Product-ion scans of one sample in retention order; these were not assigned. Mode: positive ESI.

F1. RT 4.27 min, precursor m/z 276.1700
146.0605:20 147.0716:16 159.0712:25 160.0744:5 162.0576:6 163.0607:4 172.0742:9 173.0844:3 174.0609:5 175.0646:100 176.0693:23 177.0721:3 186.0906:12 187.1030:3 188.0720:14 189.0833:8 202.0887:14 203.0904:3 214.1191:4 230.1211:7 258.1494:5 273.2057:12 274.1834:84

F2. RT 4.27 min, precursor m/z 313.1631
91.0520:38 130.0710:35 144.0504:35 146.0605:65 149.0270:27 158.0570:40 160.0389:25 172.0772:89 175.0619:65 176.0727:33 177.0636:34 184.0760:100 185.0810:100 186.0899:40 188.0771:52 198.0970:54 200.0996:31 202.0760:49 203.0043:22 211.0933:39 212.1039:42 222.1054:40 225.1173:39 231.1148:29 232.1333:32 264.1151:38 287.1583:27 311.1989:25

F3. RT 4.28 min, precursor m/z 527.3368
159.0727:9 165.0691:8 169.0564:9 173.1249:9 185.0826:6 208.1127:10 211.1401:5 239.0993:11 258.1821:19 260.1654:17 261.1814:5 268.1600:10 270.1910:100 271.1891:18 272.2055:14 273.1935:8 274.1931:6 276.1677:6 288.1853:6 292.8787:6 300.1003:6 304.0775:7 308.1703:6 311.2438:7 357.1891:21 381.2530:12 477.1954:5 498.2528:6

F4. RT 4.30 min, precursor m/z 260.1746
130.0718:5 133.0568:3 146.0593:24 147.0689:21 148.0707:3 174.0590:5 175.0641:100 176.0686:19 186.0567:66 187.0585:13 188.0720:25 189.0800:7 200.0787:4 201.0775:4 202.0851:5 258.1511:39

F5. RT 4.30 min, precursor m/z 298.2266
95.0855:8 158.0644:9 159.0698:100 160.0755:22 170.0940:8 172.0781:97 173.0824:24 175.0706:12 176.0728:8 183.0764:9 184.0755:13 185.0740:7 186.0959:12 188.0777:10 198.0941:13 199.0911:7 211.0934:10 212.1226:9 221.8017:7 224.1144:11 226.1227:20 229.1520:10 254.1621:11 296.2019:37

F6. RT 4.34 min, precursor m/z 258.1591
146.0608:23 147.0694:10 158.0627:4 174.0583:5 175.0642:71 176.0698:5 184.0777:4 186.0569:100 187.0617:12 188.0721:19 189.0763:3 200.0723:11 201.0792:5 202.0877:8

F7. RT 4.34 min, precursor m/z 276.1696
130.0696:3 146.0632:10 147.0674:6 158.0617:3 159.0683:19 160.0719:9 162.0580:4 172.0750:3 173.0821:3 174.0789:6 175.0641:49 176.0676:10 178.0516:3 188.0720:8 202.0861:5 273.2076:19 274.1834:100

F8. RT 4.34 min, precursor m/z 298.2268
130.0708:6 134.0627:8 145.0494:16 154.0640:5 158.0552:8 159.0692:49 160.0734:18 161.1489:4 167.0647:9 172.0785:100 173.0790:14 174.0892:21 175.0757:5 176.0723:9 183.0673:16 184.0777:16 196.0802:13 198.0970:6 200.0721:6 200.1443:7 210.0847:9 212.1075:6 214.1600:7 227.1297:7 228.1394:9 240.1348:6 254.1595:7 296.2146:8

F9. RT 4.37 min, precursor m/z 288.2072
130.0710:7 144.0456:6 146.0625:11 147.0679:7 156.0835:6 158.0634:39 159.0692:100 160.0739:15 162.0565:31 172.0784:40 173.0802:7 174.0621:9 175.0643:44 176.0714:21 183.0709:19 184.0770:49 185.0836:14 186.0849:26 187.0949:11 188.0740:15 198.0925:41 199.0985:8 202.0870:6 212.1079:8 214.1220:6 226.1239:7 240.1377:6 286.1820:96

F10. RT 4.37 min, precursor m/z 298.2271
130.0707:6 144.0501:6 158.0683:6 159.0700:100 160.0720:12 161.0804:6 162.0579:16 172.0779:83 173.0764:7 174.0819:7 175.0588:9 177.0717:12 182.0596:8 183.0726:24 184.0842:14 185.0860:22 186.1011:13 189.9964:7 197.0854:7 198.0911:19 210.0882:13 212.1034:8 214.1599:7 230.1076:7 235.0749:6 258.1815:9 296.2000:49

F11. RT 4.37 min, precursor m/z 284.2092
144.0414:5 146.0594:10 156.0800:5 158.0614:18 159.0697:47 160.0782:19 162.0576:17 168.0817:4 171.0739:4 172.0795:13 174.0578:18 175.0651:22 176.0719:10 183.0707:21 184.0759:58 185.0831:18 186.0585:25 188.0722:11 196.0740:4 198.0931:100 199.0982:10 200.0783:9 202.0929:5 210.0950:5 212.1093:17 226.1271:17 240.1390:13 268.1775:5

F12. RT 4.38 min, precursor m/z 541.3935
184.0802:4 270.1879:100 271.1882:14 272.2025:86 273.2040:10

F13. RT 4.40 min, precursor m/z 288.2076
130.0684:5 144.0484:5 146.0603:6 158.0611:21 159.0697:100 160.0735:12 162.0562:24 163.0598:5 171.0686:5 172.0779:45 173.0810:10 174.0589:8 175.0642:33 176.0699:9 183.0696:11 184.0769:37 185.0826:15 186.0898:33 187.0943:8 188.0730:11 198.0930:35 199.0980:7 212.1079:4 214.1208:8 226.1233:6 240.1406:4 270.1888:7 286.1819:65

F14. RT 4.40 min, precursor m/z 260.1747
133.0506:3 146.0629:27 147.0682:16 159.0756:3 174.0567:8 175.0641:100 176.0673:28 186.0574:39 187.0603:8 188.0750:23 189.0769:9 190.0892:3 200.0807:3 258.1526:13

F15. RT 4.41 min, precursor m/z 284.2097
146.0618:18 156.0783:6 158.0612:21 159.0699:40 160.0736:17 162.0577:12 171.0787:6 172.0768:21 173.0831:7 174.0585:10 175.0648:19 176.0686:7 183.0685:25 184.0764:60 185.0845:19 186.0630:29 188.0720:11 196.0820:6 198.0926:100 199.0960:13 201.0825:4 202.0860:4 210.0919:5 212.1082:10 213.1136:5 226.1246:7 240.1394:9 268.1696:5

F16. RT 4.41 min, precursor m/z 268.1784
158.0615:4 159.0702:36 160.0757:3 168.0833:9 172.0778:23 173.0854:4 184.0777:100 185.0856:43 186.0931:10 198.0920:13

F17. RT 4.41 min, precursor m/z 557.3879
174.0483:4 198.1026:4 270.1857:100 271.1914:11 272.2006:36 273.2052:9 284.2094:3 286.1815:53 287.1811:12 288.1978:44 289.2002:5 398.2104:3

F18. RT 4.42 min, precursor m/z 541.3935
270.1864:100 271.1875:21 272.2039:83 273.2053:13 286.1790:5

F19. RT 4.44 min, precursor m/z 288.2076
144.0470:4 146.0616:8 147.0661:5 156.0806:5 158.0629:18 159.0701:75 160.0743:13 162.0564:24 172.0775:29 173.0836:6 174.0569:7 175.0641:18 176.0711:6 183.0707:13 184.0768:57 185.0830:13 186.0870:28 188.0723:7 198.0930:61 199.0966:10 200.1006:4 202.0889:4 212.1090:6 214.1255:3 226.1256:7 240.1406:8 270.1852:4 286.1834:100

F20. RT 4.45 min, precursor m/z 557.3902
159.0644:7 181.0549:5 198.0969:3 199.1021:5 261.1294:4 270.1863:100 271.1905:17 272.2047:99 273.2015:13 284.2032:4 286.1820:96 287.1820:22 288.1977:41 289.2000:5 409.2759:3

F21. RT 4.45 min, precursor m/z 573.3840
159.0711:6 286.1817:100 287.1874:18 288.1959:50 289.2053:4 290.2009:7 300.2024:6

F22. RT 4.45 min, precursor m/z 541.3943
270.1879:100 271.1915:16 272.2035:51 273.2031:4 286.1814:8 288.1948:4 325.3318:3

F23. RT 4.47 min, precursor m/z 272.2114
159.0703:82 160.0736:10 168.0825:6 172.0778:49 173.0813:9 175.0639:10 184.0773:69 185.0841:37 186.0901:10 188.0718:4 198.0908:5 270.1877:100

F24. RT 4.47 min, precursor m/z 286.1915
144.0439:6 146.0622:10 147.0673:5 156.0833:8 158.0609:30 159.0693:94 160.0738:17 162.0572:28 171.0685:9 172.0766:41 173.0826:7 174.0576:10 175.0644:28 176.0719:10 183.0706:28 184.0764:81 185.0840:26 186.0814:22 188.0718:21 198.0921:100 199.0967:15 202.0865:6 212.1090:16 226.1253:10 240.1411:12 268.1738:5 270.1853:5 284.2030:12

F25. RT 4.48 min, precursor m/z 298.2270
126.0175:4 127.1147:5 145.0541:4 146.0615:8 158.0612:12 159.0696:86 160.0730:18 162.0553:9 165.9790:5 172.0762:100 173.0831:24 174.0841:8 175.0668:5 177.0464:8 184.0764:9 186.0873:18 187.0995:8 188.0686:6 194.0328:5 196.0762:4 198.0890:14 200.2174:5 210.0970:9 211.0991:6 214.1214:6 224.1115:4 228.1395:6 296.2041:14

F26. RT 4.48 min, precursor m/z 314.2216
130.0635:30 139.0455:16 145.0771:18 146.0601:76 147.0589:16 148.0634:19 159.0725:100 162.0490:16 172.0747:28 175.0634:15 176.0772:23 183.0760:31 184.0749:27 185.0880:40 188.0694:52 189.0751:13 196.0796:28 198.0935:19 199.0700:14 202.1001:15 203.0857:19 210.0847:14 226.1222:15 260.0625:20 265.1308:15 270.1988:17 272.1931:22 286.0895:16

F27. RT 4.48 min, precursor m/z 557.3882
162.0608:6 172.0779:9 185.0877:4 212.1087:5 264.0732:3 270.1873:94 271.1911:12 272.2011:100 273.2045:8 284.2037:10 286.1831:73 287.1856:17 288.2006:42 298.2078:4 326.8742:4

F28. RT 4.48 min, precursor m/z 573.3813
175.0589:4 198.0950:4 240.1349:3 266.1904:3 272.1961:5 273.2107:5 284.1951:9 286.1824:100 287.1849:18 288.1980:52 289.1993:17 311.1309:3 362.2754:7 571.3356:4

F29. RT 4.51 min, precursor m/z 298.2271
130.0636:5 144.0531:3 156.0801:3 157.0771:4 159.0696:100 160.0719:18 172.0762:95 173.0848:23 183.0714:5 184.0792:15 185.0130:4 186.0913:6 198.0942:8 199.0978:4 200.1091:3 202.0878:3 210.0917:5 211.0986:4 225.1074:3 226.1223:5 296.2053:25

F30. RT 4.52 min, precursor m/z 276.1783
134.0628:3 147.0681:9 159.0694:9 160.0728:29 161.0782:10 172.0760:7 173.0804:10 174.0831:9 175.0654:38 176.0674:6 188.0739:14 189.0750:6 202.0878:5 273.2051:94 274.1922:100

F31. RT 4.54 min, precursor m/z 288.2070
130.0695:5 144.0459:8 146.0606:10 147.0721:12 158.0628:11 159.0694:100 160.0733:12 162.0566:28 172.0775:35 173.0836:7 174.0572:8 175.0640:62 176.0678:12 184.0723:3 186.0831:29 188.0740:21 200.1007:5 202.0893:8 214.1241:3 270.1889:8 286.1827:35

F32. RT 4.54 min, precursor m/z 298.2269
95.0916:3 120.0441:4 132.0484:4 145.0565:6 146.0674:4 156.0802:3 158.0681:10 159.0696:100 160.0763:19 162.0529:8 172.0778:92 173.0825:18 176.0726:5 183.0731:9 184.0777:22 185.0825:4 186.0880:28 198.0953:13 199.1010:10 200.0994:5 210.0935:4 212.1024:4 224.1046:3 233.1540:3 238.1047:4 240.1253:4 240.2043:5 296.2020:26

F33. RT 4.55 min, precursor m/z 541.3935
270.1873:52 271.1906:7 272.2032:100 273.2064:11

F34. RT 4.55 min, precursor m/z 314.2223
103.0584:17 105.0348:18 116.0553:20 145.0578:17 146.0562:29 158.0647:17 159.0701:74 160.0730:46 162.0575:37 172.0808:100 173.0777:38 174.0565:25 175.0651:34 176.0703:55 181.0894:27 183.0762:30 184.0748:62 185.0812:29 188.0751:30 196.0755:39 197.0725:18 212.1022:75 216.0958:29 222.0958:21 258.2229:20 294.1780:19 296.2087:31 297.2031:30

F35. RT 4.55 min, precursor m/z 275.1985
159.0695:18 160.0734:15 172.0775:13 173.0817:11 272.2030:53 273.2069:100

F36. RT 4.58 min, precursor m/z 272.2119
158.0614:4 159.0700:100 160.0735:13 168.0808:3 172.0775:62 173.0831:9 175.0637:3 184.0777:37 185.0829:17 186.0880:7 270.1866:40

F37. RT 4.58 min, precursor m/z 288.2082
146.0629:8 147.0688:6 158.0618:10 159.0700:100 160.0737:11 162.0561:28 163.0592:4 172.0770:25 173.0823:7 175.0644:35 176.0699:7 186.0896:32 187.0945:4 188.0726:11 200.1072:4 214.1237:5 270.1871:3 286.1835:15

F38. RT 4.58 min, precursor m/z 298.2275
158.0606:6 159.0696:88 160.0748:13 161.0836:3 162.0544:6 172.0776:100 173.0838:19 176.0732:5 183.0698:3 184.0803:7 185.0836:6 186.0932:8 197.0832:4 198.0898:7 199.0974:5 200.1085:4 210.0923:12 212.1117:6 296.2015:22

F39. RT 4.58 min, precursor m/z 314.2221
91.0579:9 95.0853:9 132.0482:17 145.0586:9 146.0652:22 158.0616:61 159.0697:89 160.0746:21 161.0796:9 162.0613:46 172.0783:36 173.0870:13 174.0574:16 175.0618:56 176.0724:18 183.0674:20 184.0761:100 185.0809:13 186.0896:25 188.0724:25 189.0788:12 196.0782:20 198.0949:31 210.0925:13 214.1187:10 224.1055:13 230.1174:14 296.2023:31

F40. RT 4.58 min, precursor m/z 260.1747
104.0571:4 132.0466:3 134.0554:5 146.0629:21 147.0681:21 148.0712:6 158.0692:6 159.0670:6 172.0695:8 174.0602:10 175.0632:100 176.0808:6 177.0718:4 179.1730:3 186.0581:22 187.0579:11 188.0728:35 188.2259:4 189.0766:15 190.0844:6 200.0970:5 202.0952:6 203.0857:5 258.1515:29

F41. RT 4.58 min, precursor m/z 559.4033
159.0699:5 172.0715:5 173.0911:3 270.1862:14 271.1882:11 272.2009:100 273.2045:39 288.1967:85 289.1982:9 298.2256:4 318.2088:3

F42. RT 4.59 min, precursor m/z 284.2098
93.0576:4 104.0506:8 130.0708:5 146.0619:33 147.0646:13 158.0593:12 159.0690:46 162.0569:16 168.0879:5 172.0788:32 173.0771:6 174.0542:14 175.0647:51 176.0763:7 184.0773:42 185.0828:8 186.0578:100 188.0714:21 189.0780:8 198.0936:9 199.0967:13 200.0767:16 201.0822:17 202.0847:19 210.1032:5 214.0945:4 243.1967:5 250.9612:6

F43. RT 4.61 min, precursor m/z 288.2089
130.0686:3 144.0480:4 146.0630:7 147.0683:5 158.0626:12 159.0707:100 160.0736:9 162.0568:20 163.0595:3 172.0784:25 173.0832:6 175.0647:45 176.0695:7 186.0909:23 187.0949:3 188.0727:11 189.0777:3 200.1068:4 214.1227:4 270.1877:6 286.1859:17

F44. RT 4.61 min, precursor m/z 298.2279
130.0655:3 145.0540:5 158.0636:6 159.0695:69 160.0731:13 172.0778:100 173.0824:23 174.0800:5 183.0709:3 184.0765:11 185.0864:5 186.0944:7 198.0916:15 200.1087:6 210.0934:6 211.0987:4 296.2027:24

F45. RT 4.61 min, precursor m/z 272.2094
117.0668:3 129.0624:3 132.0849:4 145.0542:4 158.0532:7 159.0692:100 160.0779:19 168.0797:8 170.0985:4 171.0408:3 172.0768:59 173.0826:25 174.0821:3 175.0633:22 176.0690:4 184.0762:88 185.0838:44 186.0570:47 187.0704:8 188.0715:13 189.0775:5 193.0910:5 194.0951:3 198.0848:6 200.0715:7 201.0833:5 215.1230:3 270.1850:80

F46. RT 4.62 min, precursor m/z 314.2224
132.0508:10 146.0643:11 158.0625:20 159.0689:91 160.0763:17 162.0571:34 172.0759:100 173.0828:20 174.0616:17 175.0614:28 176.0685:7 183.0692:20 184.0758:67 185.0815:9 188.0760:16 189.0818:10 196.0778:7 197.0856:9 198.0899:25 200.1102:12 210.1033:7 212.1072:19 214.1122:10 216.0997:21 245.1125:7 284.2030:7 296.2051:17 312.1974:8

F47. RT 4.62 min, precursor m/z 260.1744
116.0552:7 146.0624:28 147.0704:20 148.0694:21 155.0705:5 162.0573:8 173.0828:6 174.0653:5 175.0064:4 175.0643:100 176.0671:31 177.0634:7 186.0584:40 188.0730:33 189.0752:7 190.0845:7 196.0715:7 201.1065:7 202.0878:18 210.8893:7 224.1045:5 233.0468:7 235.2120:5 258.1514:17 258.3149:6

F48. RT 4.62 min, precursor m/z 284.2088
118.0620:3 130.0653:3 132.0466:5 146.0613:31 147.0693:13 159.0692:21 160.0762:3 162.0559:10 172.0736:7 173.0850:4 174.0581:25 175.0655:81 176.0702:12 184.0740:14 185.0831:6 186.0577:100 187.0615:6 188.0730:21 189.0783:4 199.0918:4 200.0768:5 201.0776:9 202.0896:9 214.0980:5

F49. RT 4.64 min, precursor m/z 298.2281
145.0523:5 158.0619:9 159.0700:98 160.0750:18 172.0781:100 173.0837:26 174.0912:3 184.0774:14 185.0842:7 186.0943:10 196.0815:3 197.0847:4 198.0938:7 199.0998:6 200.1109:5 210.0891:5 211.1024:5 212.1062:4 296.2026:35

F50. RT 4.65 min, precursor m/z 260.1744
104.0507:4 106.0694:3 118.0690:6 130.0709:6 133.0537:4 146.0590:7 147.0703:8 174.0618:4 175.0640:100 176.0692:6 186.0533:22 187.0620:9 188.0728:35 189.0805:17 202.0970:7 228.1397:4 235.0753:9 258.1512:6

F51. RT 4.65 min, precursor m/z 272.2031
130.0709:5 144.0657:7 146.0635:29 158.0533:7 159.0698:46 160.0756:17 163.9489:7 167.0732:5 168.0812:15 170.0523:6 172.0807:30 173.0852:8 174.0570:8 175.0634:50 176.0726:4 184.0761:64 185.0820:43 186.0557:66 187.0611:13 188.0680:14 189.1211:7 198.0982:5 200.0694:6 202.0970:8 203.0869:5 214.1509:4 216.2173:4 270.1861:100

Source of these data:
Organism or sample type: Pseudomonas aeruginosa
MS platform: microTOF LC
Extract: ethyl acetate/methanol
Strain: PA14
Genotype: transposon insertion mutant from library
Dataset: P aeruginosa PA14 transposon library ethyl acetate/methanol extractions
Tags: proteomics
MassIVE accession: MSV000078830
